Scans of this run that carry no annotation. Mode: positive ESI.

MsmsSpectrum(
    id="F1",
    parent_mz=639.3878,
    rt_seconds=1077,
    data=[(303.229,100),(535.379,41),(517.365,38),(285.223,29),(407.243,26),(499.349,25),(518.366,21),(304.231,19),(159.116,17),(536.382,17),(109.100,17),(267.211,17),(299.195,16),(123.114,15)]
)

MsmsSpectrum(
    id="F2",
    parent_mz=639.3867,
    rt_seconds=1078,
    data=[(303.231,100),(517.370,54),(535.380,47),(285.225,40),(304.234,29),(499.358,26),(407.242,26),(518.371,23),(536.378,23),(163.145,21),(159.115,20),(267.210,18),(149.128,16),(123.116,16)]
)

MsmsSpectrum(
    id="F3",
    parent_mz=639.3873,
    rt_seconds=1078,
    data=[(303.232,100),(535.378,72),(517.363,63),(285.223,38),(499.362,34),(536.379,30),(518.366,30),(233.153,26),(304.236,26),(161.130,24),(175.146,21),(407.243,21),(81.067,20),(173.132,18)]
)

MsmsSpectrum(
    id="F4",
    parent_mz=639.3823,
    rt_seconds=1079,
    data=[(303.232,100),(535.374,79),(517.361,64),(536.373,33),(233.151,31),(518.376,28),(499.353,25),(407.245,24),(133.101,23),(123.116,23),(459.323,23),(145.101,22),(304.233,22),(285.224,21)]
)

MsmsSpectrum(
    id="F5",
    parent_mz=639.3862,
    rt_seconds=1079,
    data=[(303.232,100),(517.363,58),(535.378,54),(285.222,27),(518.378,25),(175.146,22),(499.359,20),(267.206,20),(109.098,20),(304.229,20),(95.086,20),(233.153,19),(81.069,18),(123.118,18)]
)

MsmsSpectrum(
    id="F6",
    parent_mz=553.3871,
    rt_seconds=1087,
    data=[(233.155,100),(321.242,86),(285.221,53),(303.229,52),(109.100,35),(553.394,32),(123.116,30),(267.205,27),(517.369,26),(535.374,24),(173.131,24),(161.131,24),(145.098,21),(107.085,21)]
)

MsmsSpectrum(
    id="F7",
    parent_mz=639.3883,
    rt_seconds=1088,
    data=[(303.230,100),(285.219,64),(233.150,53),(517.368,41),(267.213,29),(407.242,29),(535.375,29),(304.240,27),(95.086,18),(518.359,17),(135.118,17),(123.113,15),(187.143,15),(175.144,15)]
)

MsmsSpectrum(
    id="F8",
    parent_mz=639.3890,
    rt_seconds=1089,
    data=[(303.229,100),(517.372,43),(285.223,42),(233.152,33),(535.384,31),(267.209,23),(304.232,23),(95.087,20),(407.239,19),(389.233,18),(499.352,16),(149.130,15),(201.164,15),(286.220,15)]
)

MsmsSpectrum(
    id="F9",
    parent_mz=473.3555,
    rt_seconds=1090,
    data=[(427.360,100),(428.358,24),(207.174,21),(437.343,18),(189.165,14),(247.167,14),(201.163,14),(205.164,8),(409.294,8),(217.197,8),(203.173,7),(438.356,7),(149.131,6),(429.356,6)]
)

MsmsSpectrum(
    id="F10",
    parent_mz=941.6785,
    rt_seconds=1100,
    data=[(471.343,100),(453.336,80),(235.169,52),(472.350,31),(425.336,27),(454.343,22),(177.164,20),(435.318,14),(473.352,13),(207.171,13),(407.346,11),(223.167,9),(236.172,7),(425.430,6)]
)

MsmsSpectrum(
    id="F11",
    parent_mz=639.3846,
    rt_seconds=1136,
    data=[(303.230,100),(304.235,29),(285.220,28),(517.372,25),(535.364,24),(233.154,21),(267.207,18),(407.239,17),(135.115,15),(109.105,14),(499.358,14),(95.085,12),(123.112,11),(81.068,10)]
)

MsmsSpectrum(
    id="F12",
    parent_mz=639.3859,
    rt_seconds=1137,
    data=[(303.229,100),(285.223,30),(304.232,24),(517.367,21),(499.367,18),(407.247,18),(535.377,17),(267.210,17),(233.154,14),(173.130,13),(123.118,13),(109.104,11),(461.303,10),(187.151,10)]
)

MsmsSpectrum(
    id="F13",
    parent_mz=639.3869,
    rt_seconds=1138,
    data=[(303.231,100),(285.223,25),(267.213,20),(517.363,18),(535.377,17),(499.355,16),(304.235,16),(407.241,13),(536.378,13),(107.087,13),(233.152,11),(161.132,10),(163.145,10),(517.443,10)]
)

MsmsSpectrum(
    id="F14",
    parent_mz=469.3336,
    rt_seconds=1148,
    data=[(233.152,100),(207.170,30),(423.321,24),(234.159,18),(175.152,12),(205.166,11),(189.162,10),(109.105,9),(231.182,9),(208.187,8),(193.156,8),(139.107,8),(187.146,7),(97.092,7)]
)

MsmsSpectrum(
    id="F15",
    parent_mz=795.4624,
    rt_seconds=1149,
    data=[(303.233,100),(304.230,28),(371.221,26),(285.221,17),(267.207,8),(673.439,8),(123.115,7),(372.220,7),(137.097,6),(321.243,6),(353.202,6),(674.485,5),(257.234,5),(175.143,5)]
)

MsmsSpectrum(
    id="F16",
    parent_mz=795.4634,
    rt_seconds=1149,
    data=[(303.230,100),(304.235,20),(371.218,18),(285.221,16),(267.210,13),(321.236,8),(353.211,7),(475.236,6),(335.199,5),(372.218,4),(227.175,4),(286.214,4),(197.127,3),(179.142,3)]
)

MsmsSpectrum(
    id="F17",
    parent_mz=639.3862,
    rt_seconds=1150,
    data=[(303.231,100),(407.237,32),(285.220,28),(535.374,25),(304.237,25),(407.302,17),(517.371,14),(518.371,13),(536.383,11),(233.151,10),(147.110,10),(267.210,9),(145.098,8),(304.297,7)]
)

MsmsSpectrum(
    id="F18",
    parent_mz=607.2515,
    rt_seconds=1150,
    data=[(607.257,100),(547.260,8),(299.201,6),(154.124,5)]
)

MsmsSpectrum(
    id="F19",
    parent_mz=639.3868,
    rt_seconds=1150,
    data=[(303.231,100),(407.241,42),(517.372,27),(285.219,24),(535.371,22),(304.238,16),(267.210,12),(408.247,10),(518.366,9),(135.114,9),(259.199,9),(133.098,7),(499.355,6),(536.452,6)]
)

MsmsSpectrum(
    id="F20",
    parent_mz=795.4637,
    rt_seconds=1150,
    data=[(303.230,100),(304.231,32),(371.221,19),(285.227,15),(286.224,9),(267.215,7),(353.206,7),(475.238,7),(372.226,6),(673.447,6),(161.128,6),(321.244,5),(257.223,4),(145.100,4)]
)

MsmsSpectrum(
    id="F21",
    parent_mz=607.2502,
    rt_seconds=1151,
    data=[(607.254,100),(123.168,5),(287.198,5),(579.267,4)]
)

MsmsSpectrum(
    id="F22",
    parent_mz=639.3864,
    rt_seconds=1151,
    data=[(303.231,100),(517.360,22),(407.241,22),(304.235,19),(285.224,14),(535.380,12),(233.152,7),(408.243,7),(267.211,6),(499.356,6),(518.359,6),(137.096,6),(147.117,6),(286.226,5)]
)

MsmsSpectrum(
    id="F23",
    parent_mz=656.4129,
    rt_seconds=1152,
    data=[(303.230,100),(407.243,42),(535.376,26),(517.368,24),(285.214,18),(304.237,18),(639.385,16),(536.386,13),(408.241,13),(621.368,9),(639.473,9),(518.393,8),(151.108,7),(499.345,7)]
)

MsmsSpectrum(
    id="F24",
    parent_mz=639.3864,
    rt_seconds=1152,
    data=[(303.230,100),(304.233,25),(407.247,22),(517.364,21),(285.220,18),(535.373,18),(267.209,9),(518.370,7),(408.244,7),(233.155,7),(499.366,6),(299.199,6),(109.100,5),(149.131,5)]
)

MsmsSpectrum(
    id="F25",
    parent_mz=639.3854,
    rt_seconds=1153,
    data=[(303.231,100),(304.233,27),(407.236,25),(535.375,23),(517.364,20),(285.218,17),(233.156,11),(536.386,9),(267.210,7),(499.360,7),(109.100,6),(500.368,6),(518.364,5),(408.244,5)]
)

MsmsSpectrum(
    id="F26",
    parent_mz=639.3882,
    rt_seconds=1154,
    data=[(303.230,100),(407.239,28),(304.237,25),(517.362,21),(285.220,20),(535.383,16),(267.211,9),(536.383,8),(109.101,8),(408.251,7),(499.360,7),(518.365,7),(123.116,6),(227.176,6)]
)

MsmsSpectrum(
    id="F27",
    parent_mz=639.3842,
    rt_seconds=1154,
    data=[(303.231,100),(407.241,38),(304.236,24),(517.364,20),(535.372,19),(267.209,15),(285.218,15),(536.381,11),(499.352,8),(518.364,8),(109.100,7),(286.221,7),(299.200,7),(161.094,6)]
)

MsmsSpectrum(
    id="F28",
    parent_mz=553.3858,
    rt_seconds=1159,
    data=[(321.244,100),(303.231,30),(322.248,20),(233.152,15),(285.228,12),(133.102,10),(447.360,10),(535.365,9),(267.198,9),(109.100,9),(517.368,9),(121.101,8),(93.074,8),(123.117,7)]
)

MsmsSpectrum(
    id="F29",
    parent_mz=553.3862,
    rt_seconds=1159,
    data=[(321.240,100),(322.244,29),(303.233,17),(233.156,15),(285.226,13),(121.103,11),(107.089,10),(517.377,10),(123.117,10),(95.086,8),(535.385,8),(135.115,8),(234.159,6),(267.210,6)]
)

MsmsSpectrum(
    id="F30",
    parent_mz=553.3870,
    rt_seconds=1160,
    data=[(321.244,100),(303.232,26),(322.243,22),(233.149,16),(285.219,13),(267.209,10),(517.370,9),(109.102,8),(173.142,7),(81.078,7),(304.229,7),(247.166,7),(161.130,6),(137.133,6)]
)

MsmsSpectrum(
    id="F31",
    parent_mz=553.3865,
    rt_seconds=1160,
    data=[(321.242,100),(303.227,23),(322.247,17),(285.215,12),(233.153,9),(267.210,9),(123.117,8),(535.371,8),(517.367,7),(95.086,7),(81.069,6),(161.133,6),(135.119,6),(304.225,6)]
)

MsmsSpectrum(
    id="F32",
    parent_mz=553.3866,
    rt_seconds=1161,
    data=[(321.241,100),(303.228,25),(322.245,23),(233.152,12),(285.221,9),(304.234,8),(159.118,7),(267.208,7),(517.367,7),(535.382,6),(163.148,6),(135.115,5),(95.086,5),(109.101,5)]
)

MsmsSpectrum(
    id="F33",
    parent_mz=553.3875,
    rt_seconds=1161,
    data=[(321.242,100),(322.242,30),(303.230,23),(233.155,16),(304.234,9),(285.225,8),(535.376,8),(109.102,7),(81.069,7),(175.146,7),(517.369,6),(133.099,6),(173.131,5),(267.212,5)]
)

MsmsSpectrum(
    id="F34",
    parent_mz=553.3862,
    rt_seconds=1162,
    data=[(321.243,100),(322.245,21),(303.232,21),(233.154,12),(285.220,11),(163.147,6),(95.084,5),(123.118,5),(535.378,5),(267.218,5),(147.113,5),(505.370,5),(518.372,5),(553.386,5)]
)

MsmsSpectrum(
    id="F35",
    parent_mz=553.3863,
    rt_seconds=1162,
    data=[(321.242,100),(322.245,22),(303.230,22),(233.153,11),(285.219,9),(517.361,8),(109.103,6),(304.231,6),(81.069,6),(267.209,6),(553.386,5),(535.374,5),(135.117,5),(123.118,5)]
)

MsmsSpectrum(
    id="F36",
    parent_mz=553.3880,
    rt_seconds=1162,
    data=[(321.241,100),(303.231,22),(322.244,20),(233.153,8),(285.222,7),(535.380,6),(517.366,6),(109.102,5),(135.116,5),(133.101,5),(123.115,4),(161.134,4),(304.237,4),(175.146,4)]
)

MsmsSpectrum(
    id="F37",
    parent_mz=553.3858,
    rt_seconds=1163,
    data=[(321.242,100),(303.228,24),(322.243,22),(233.156,9),(285.221,8),(517.364,8),(535.378,6),(175.146,5),(304.238,5),(199.147,5),(121.101,5),(109.101,5),(267.210,5),(123.116,4)]
)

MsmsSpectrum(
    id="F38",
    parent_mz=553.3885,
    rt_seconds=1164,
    data=[(321.241,100),(322.246,23),(303.229,21),(233.155,15),(535.372,10),(304.231,9),(123.115,8),(285.223,8),(517.363,7),(267.206,6),(95.086,5),(163.148,4),(119.086,4),(121.099,4)]
)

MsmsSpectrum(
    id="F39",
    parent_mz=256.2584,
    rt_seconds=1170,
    data=[(88.075,100),(102.091,52),(116.106,21),(83.086,17),(74.063,17),(71.084,15),(69.070,15),(71.050,9),(130.122,9),(72.077,8),(103.096,8),(144.134,8),(81.065,8),(85.101,7)]
)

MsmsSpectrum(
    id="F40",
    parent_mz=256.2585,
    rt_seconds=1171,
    data=[(256.262,100),(88.076,46),(102.092,38),(116.105,17),(74.059,14),(71.084,13),(100.075,9),(69.069,8),(83.086,7),(85.100,7),(130.119,5),(114.085,5),(89.075,5),(71.047,4)]
)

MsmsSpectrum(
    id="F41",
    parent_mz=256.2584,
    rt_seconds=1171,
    data=[(88.075,100),(102.091,51),(74.058,27),(116.106,20),(71.082,13),(130.120,10),(83.085,10),(69.069,10),(97.098,9),(85.101,7),(72.081,7),(85.065,6),(144.140,6),(214.215,6)]
)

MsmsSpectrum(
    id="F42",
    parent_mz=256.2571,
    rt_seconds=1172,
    data=[(102.090,100),(88.075,94),(74.058,47),(83.084,34),(116.103,28),(97.097,16),(85.100,14),(57.069,14),(184.168,13),(130.125,12),(71.052,12),(89.079,11),(144.136,11),(100.078,10)]
)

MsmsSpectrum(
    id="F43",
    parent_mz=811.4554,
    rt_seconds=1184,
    data=[(303.230,100),(304.231,24),(285.222,19),(267.211,9),(301.209,8),(95.086,7),(286.229,6),(302.257,5),(123.116,5),(287.257,5),(241.183,5)]
)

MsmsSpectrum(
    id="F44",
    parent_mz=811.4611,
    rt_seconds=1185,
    data=[(303.230,100),(304.234,20),(285.225,11),(267.214,8),(81.070,6),(811.460,5),(301.217,4),(211.169,4),(509.241,4),(175.151,4),(229.156,4),(113.060,3),(257.232,3),(305.229,3)]
)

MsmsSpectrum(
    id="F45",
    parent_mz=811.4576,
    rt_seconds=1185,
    data=[(303.229,100),(304.232,20),(285.216,13),(267.207,12),(286.213,6),(187.148,4),(287.241,4),(793.480,4),(135.114,4),(121.098,3),(257.223,3),(145.101,3),(151.110,3)]
)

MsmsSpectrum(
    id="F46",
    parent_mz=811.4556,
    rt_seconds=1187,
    data=[(303.231,100),(304.238,19),(285.220,15),(267.207,6),(509.297,5),(286.223,4),(509.241,4),(179.141,4),(275.250,3),(81.068,3),(121.104,3)]
)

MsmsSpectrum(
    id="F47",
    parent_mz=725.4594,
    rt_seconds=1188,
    data=[(303.232,100),(304.234,32),(285.218,21),(267.215,9),(301.217,8),(725.453,7),(423.240,6),(259.205,5),(159.110,5),(125.093,5),(319.225,5),(317.265,5),(707.452,4),(257.228,4)]
)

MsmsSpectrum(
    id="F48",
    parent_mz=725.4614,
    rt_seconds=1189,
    data=[(303.233,100),(304.236,30),(285.220,18),(301.214,6),(267.205,6),(286.218,6),(319.222,6),(259.203,5),(135.117,5),(225.162,5),(175.143,4),(161.137,4),(268.212,4),(275.237,4)]
)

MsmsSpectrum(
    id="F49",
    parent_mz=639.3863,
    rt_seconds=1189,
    data=[(303.230,100),(304.234,33),(535.382,32),(285.220,31),(517.378,29),(267.211,20),(233.152,19),(407.234,17),(149.134,15),(123.116,15),(499.342,15),(500.350,13),(389.255,13),(133.100,12)]
)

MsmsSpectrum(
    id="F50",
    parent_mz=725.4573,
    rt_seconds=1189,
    data=[(303.230,100),(304.238,28),(285.220,22),(267.207,10),(725.454,9),(301.219,7),(161.139,6),(107.081,6),(187.145,5),(137.096,5),(81.068,4),(149.142,4),(286.226,4),(221.150,4)]
)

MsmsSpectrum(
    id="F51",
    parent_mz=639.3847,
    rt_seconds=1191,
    data=[(303.229,100),(517.369,36),(535.371,25),(304.230,24),(233.152,19),(285.223,18),(518.371,15),(536.378,14),(407.248,14),(161.129,14),(267.209,13),(499.353,12),(621.371,12),(123.115,12)]
)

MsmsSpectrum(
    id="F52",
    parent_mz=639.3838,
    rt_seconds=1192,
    data=[(303.231,100),(517.364,35),(535.375,31),(267.208,28),(285.219,28),(304.231,24),(109.099,22),(95.085,18),(159.114,16),(233.158,16),(135.115,16),(407.244,15),(499.350,15),(105.068,14)]
)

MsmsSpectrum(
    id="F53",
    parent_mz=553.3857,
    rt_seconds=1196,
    data=[(321.240,100),(303.232,39),(322.248,31),(95.085,31),(233.157,30),(285.222,26),(267.210,21),(123.113,21),(553.380,19),(81.071,16),(535.377,15),(175.147,14),(505.372,14),(286.220,13)]
)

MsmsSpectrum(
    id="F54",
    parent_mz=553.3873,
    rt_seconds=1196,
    data=[(321.243,100),(303.228,46),(233.150,35),(285.225,28),(322.244,25),(267.209,25),(109.101,23),(123.115,21),(553.385,21),(517.376,21),(81.069,19),(95.087,19),(137.131,17),(175.147,16)]
)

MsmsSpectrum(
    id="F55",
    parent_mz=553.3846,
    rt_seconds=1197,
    data=[(321.240,100),(303.232,50),(233.151,34),(285.219,31),(123.116,22),(553.385,20),(161.133,18),(267.210,18),(107.083,17),(109.102,16),(322.247,15),(163.148,15),(149.128,14),(95.084,14)]
)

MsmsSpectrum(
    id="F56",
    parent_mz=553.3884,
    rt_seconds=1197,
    data=[(321.242,100),(303.230,48),(233.156,28),(95.085,26),(285.221,22),(109.100,20),(322.244,20),(123.118,19),(553.396,18),(81.070,18),(517.371,17),(83.084,15),(535.382,14),(267.208,13)]
)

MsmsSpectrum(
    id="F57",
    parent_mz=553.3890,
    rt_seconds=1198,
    data=[(321.243,100),(303.228,47),(233.161,32),(285.219,32),(123.115,29),(322.252,25),(553.389,25),(109.100,24),(517.380,20),(133.099,17),(121.102,16),(95.085,15),(159.115,15),(107.085,14)]
)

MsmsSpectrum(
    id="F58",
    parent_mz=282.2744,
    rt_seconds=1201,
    data=[(69.070,100),(97.101,79),(83.085,77),(121.101,37),(114.092,32),(95.085,31),(71.086,28),(81.071,26),(111.079,26),(100.076,26),(93.069,26),(97.064,24),(107.088,22),(86.060,22)]
)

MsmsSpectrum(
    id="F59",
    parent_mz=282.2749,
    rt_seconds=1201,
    data=[(83.085,100),(69.070,95),(97.101,76),(86.059,38),(100.075,38),(95.085,38),(71.085,36),(111.080,35),(81.069,34),(114.091,30),(121.101,26),(93.069,25),(97.065,24),(107.085,23)]
)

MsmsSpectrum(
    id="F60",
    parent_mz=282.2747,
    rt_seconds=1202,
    data=[(69.069,100),(83.085,96),(97.100,92),(95.085,41),(97.065,38),(100.076,37),(114.090,34),(81.070,30),(71.085,30),(121.101,28),(135.117,28),(107.085,27),(111.117,25),(93.070,23)]
)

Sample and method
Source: Eremophila platycalyx
MS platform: micrOTOF-Q II
Study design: Leaf extracts of 291 species and subspecies of the plant tribe Myoporeae, mainly Eremophila, were profiled by untargeted LC-MS/MS to build a molecular network of chemical diversity. Samples are grouped by phylogenetic clade, leaf traits, pollination, distribution and traditional use. Pooled QC samples are included.
Phylogenetic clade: h11
Setting: eremean
Material: leaf extract
Data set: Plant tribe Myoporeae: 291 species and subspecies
